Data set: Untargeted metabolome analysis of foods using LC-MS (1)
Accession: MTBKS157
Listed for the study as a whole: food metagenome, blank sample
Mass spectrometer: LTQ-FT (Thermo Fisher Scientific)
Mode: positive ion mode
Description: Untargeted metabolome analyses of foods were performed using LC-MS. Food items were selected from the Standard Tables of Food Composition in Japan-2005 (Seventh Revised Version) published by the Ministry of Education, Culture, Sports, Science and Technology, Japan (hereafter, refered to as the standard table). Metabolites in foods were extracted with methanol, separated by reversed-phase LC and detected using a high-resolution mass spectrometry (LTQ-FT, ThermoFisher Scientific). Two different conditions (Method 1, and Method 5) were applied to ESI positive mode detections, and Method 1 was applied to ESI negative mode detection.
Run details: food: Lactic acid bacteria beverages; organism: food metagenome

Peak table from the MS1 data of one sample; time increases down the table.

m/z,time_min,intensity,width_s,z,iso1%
665.820,36.32,6.5e4,19,1,11
520.952,36.32,2.9e4,12,3,92
491.240,36.35,4.0e4,17,3,70
665.569,36.35,3.9e4,19,2,112
574.766,36.35,2.3e4,17,2,76
592.317,36.35,2.3e4,13,2,50
592.568,36.35,2.1e4,13,2,43
516.575,36.35,1.5e4,17,3,90
833.407,36.38,2.7e4,24,1,45
755.861,36.38,2.5e4,11,2,78
765.336,36.41,2.7e4,16,3,111
458.226,36.41,2.4e4,5,-,-
602.053,36.41,1.9e4,11,-,-
552.390,36.41,1.7e4,20,-,-
685.834,36.44,3.6e4,12,2,84
1133.053,36.44,2.5e4,20,-,-
601.803,36.44,2.0e4,11,-,-
642.817,36.44,2.0e4,16,-,-
643.065,36.44,1.7e4,16,-,-
601.290,36.44,1.6e4,19,-,-
588.792,36.44,1.6e4,17,-,-
588.542,36.44,1.5e4,15,-,-
394.565,36.44,1.5e4,20,-,-
1132.801,36.47,3.1e4,22,-,-
860.893,36.47,2.0e4,11,2,85
1133.303,36.47,1.6e4,27,-,-
749.893,36.50,4.0e4,11,2,64
424.915,36.50,1.5e4,14,-,-
1380.904,36.50,1.5e4,10,-,-
468.561,36.52,5.2e4,11,-,-
773.859,36.52,2.8e4,13,2,73
690.476,36.52,2.6e4,13,-,-
613.759,36.52,2.6e4,12,-,-
833.073,36.52,2.1e4,21,-,-
428.734,36.52,2.0e4,8,2,28
692.318,36.52,1.9e4,18,-,-
552.380,36.52,1.7e4,5,-,-
529.790,36.52,1.5e4,14,2,67
601.623,36.52,1.5e4,38,-,-
641.872,36.55,4.2e4,10,2,61
534.947,36.55,3.4e4,8,3,49
500.648,36.55,2.1e4,10,-,-
526.223,36.55,2.0e4,6,-,-
551.804,36.55,2.0e4,11,2,71
1132.551,36.55,1.9e4,20,1,50
500.245,36.55,1.5e4,31,1,44
428.232,36.58,5.2e4,15,2,39
779.386,36.58,4.0e4,12,3,84
801.917,36.58,3.0e4,12,2,63
526.725,36.58,2.7e4,8,-,-
500.448,36.58,2.2e4,8,-,-
789.151,36.58,2.2e4,12,-,-
833.742,36.58,1.9e4,28,-,-
855.421,36.58,1.9e4,15,1,53
497.260,36.58,1.7e4,10,3,65
893.416,36.58,1.5e4,11,1,51
585.295,36.60,7.0e4,15,-,-
690.500,36.60,3.3e4,8,-,-
468.896,36.60,2.8e4,10,-,-
702.340,36.60,2.6e4,13,2,78
522.913,36.60,2.0e4,10,3,66
394.577,36.60,1.7e4,25,-,-
497.244,36.60,1.6e4,8,-,-
602.554,36.63,2.5e4,17,-,-
552.413,36.63,2.2e4,8,-,-
548.280,36.63,2.1e4,12,-,-
642.376,36.63,1.8e4,10,-,-
779.056,36.66,4.1e4,18,3,112
522.580,36.66,3.2e4,12,3,73
254.102,36.66,2.3e4,17,-,-
1157.535,36.66,1.6e4,12,-,-
1104.769,36.66,1.5e4,20,-,-
520.247,36.69,6.4e4,10,3,80
613.770,36.69,4.1e4,10,-,-
1035.479,36.69,4.0e4,15,1,46
525.720,36.69,3.4e4,10,-,-
552.394,36.69,2.7e4,14,-,-
779.868,36.69,2.1e4,13,2,100
351.151,36.69,2.0e4,12,3,83
518.835,36.69,1.9e4,34,-,-
497.747,36.69,1.7e4,7,-,-
602.303,36.69,1.7e4,15,-,-
661.807,36.69,1.6e4,12,2,54
462.558,36.69,1.5e4,14,-,-
468.037,36.69,1.5e4,12,-,-
690.492,36.72,4.5e4,12,-,-
613.778,36.72,4.3e4,20,-,-
789.129,36.72,3.2e4,12,-,-
865.469,36.72,3.0e4,14,1,47
760.836,36.72,2.8e4,14,2,71
552.402,36.72,2.8e4,15,-,-
673.218,36.72,2.7e4,30,-,-
394.573,36.72,2.4e4,10,-,-
424.924,36.72,2.3e4,15,-,-
502.181,36.72,2.0e4,10,-,-
520.713,36.72,1.9e4,30,-,-
780.061,36.72,1.7e4,9,-,-
460.332,36.72,1.7e4,14,-,-
1051.445,36.72,1.6e4,14,1,62
671.960,36.72,1.6e4,28,-,-
499.755,36.74,6.0e4,15,2,34
1019.505,36.74,4.9e4,17,1,57
998.027,36.74,4.7e4,9,-,-
499.741,36.74,4.5e4,12,-,-
562.070,36.74,4.5e4,28,-,-
725.035,36.74,4.4e4,7,3,175
519.210,36.74,4.4e4,32,1,26
690.479,36.74,4.2e4,19,-,-
517.715,36.74,3.8e4,33,-,-
351.152,36.74,3.8e4,7,3,44
511.244,36.74,3.7e4,15,2,46
471.738,36.74,3.4e4,9,2,35
1120.605,36.74,3.3e4,30,-,-
1124.107,36.74,3.2e4,33,-,-
677.019,36.74,3.0e4,28,-,-
518.238,36.74,2.9e4,12,2,57
675.747,36.74,2.8e4,28,-,-
563.832,36.74,2.6e4,30,-,-
613.689,36.74,2.6e4,30,-,-
1127.631,36.74,2.6e4,32,-,-
847.063,36.74,2.3e4,27,-,-
1122.353,36.74,2.2e4,39,-,-
511.542,36.74,2.0e4,9,-,-
199.512,36.74,2.0e4,12,-,-
752.385,36.74,2.0e4,15,1,48
1125.866,36.74,1.8e4,33,-,-
518.088,36.74,1.6e4,30,-,-
424.928,36.74,1.5e4,28,-,-
479.848,36.74,1.4e4,39,-,-
843.093,36.77,4.8e4,32,-,-
562.950,36.77,4.4e4,32,-,-
690.508,36.77,4.4e4,22,-,-
613.790,36.77,3.8e4,17,-,-
612.644,36.77,3.6e4,33,-,-
516.971,36.77,3.6e4,30,-,-
747.085,36.77,3.3e4,32,-,-
560.319,36.77,3.1e4,30,-,-
561.193,36.77,3.1e4,30,-,-
518.461,36.77,2.5e4,28,-,-
846.067,36.77,2.4e4,30,-,-
481.132,36.77,2.2e4,35,-,-
1343.873,36.77,1.8e4,30,-,-
839.158,36.77,1.8e4,56,-,-
602.805,36.77,1.8e4,19,-,-
424.937,36.77,1.8e4,12,-,-
521.247,36.77,1.7e4,12,-,-
544.268,36.77,1.7e4,14,-,-
1353.989,36.77,1.6e4,27,-,-
511.291,36.77,1.6e4,12,-,-
1348.909,36.77,1.6e4,32,-,-
483.720,36.77,1.6e4,30,-,-
769.867,36.77,1.5e4,10,2,113
559.448,36.77,1.5e4,30,-,-
681.387,36.77,1.4e4,9,-,-
497.245,36.80,3.5e4,24,2,45
966.116,36.80,2.0e4,25,-,-
324.207,36.80,1.9e4,41,-,-
946.477,36.80,1.7e4,15,1,65
845.073,36.80,1.6e4,30,-,-
560.756,36.80,1.6e4,28,-,-
483.070,36.80,1.5e4,37,-,-
698.841,36.83,4.7e4,12,2,76
489.749,36.83,2.9e4,8,1,33
545.031,36.83,2.3e4,15,-,-
652.335,36.83,2.2e4,9,1,56
527.223,36.83,2.2e4,10,-,-
673.566,36.83,1.5e4,14,-,-
642.347,36.83,1.5e4,17,-,-
690.509,36.86,2.4e4,15,-,-
490.277,36.86,1.7e4,17,-,-
591.335,36.89,3.8e4,14,1,27
562.040,36.89,3.2e4,12,-,-
979.497,36.89,2.7e4,12,1,40
414.878,36.89,2.6e4,14,-,-
561.790,36.89,2.4e4,14,2,82
613.817,36.89,1.8e4,14,-,-
395.732,36.92,4.0e4,12,2,39
720.889,36.92,3.6e4,10,2,59
652.336,36.92,3.3e4,7,2,71
448.764,36.92,3.0e4,14,2,45
490.251,36.92,2.3e4,15,-,-
1358.611,36.92,2.3e4,14,1,70
733.343,36.94,6.4e4,12,2,75
668.868,36.97,4.3e4,14,2,69
688.321,36.97,2.5e4,12,2,67
697.388,36.97,1.8e4,12,1,44
749.404,36.97,1.7e4,10,1,36
632.801,37.00,1.4e4,16,2,120
614.309,37.06,3.4e4,13,2,51
633.051,37.06,2.5e4,12,2,40
540.630,37.06,1.5e4,11,3,84
690.466,37.09,1.7e4,11,-,-
613.752,37.09,1.6e4,11,-,-
817.388,37.09,1.4e4,11,2,103
414.544,37.12,4.1e4,14,-,-
408.540,37.12,2.1e4,7,3,51
468.561,37.12,2.0e4,13,3,66
612.307,37.12,1.5e4,13,2,76
621.312,37.15,3.5e4,13,-,-
686.373,37.18,5.3e4,13,1,33
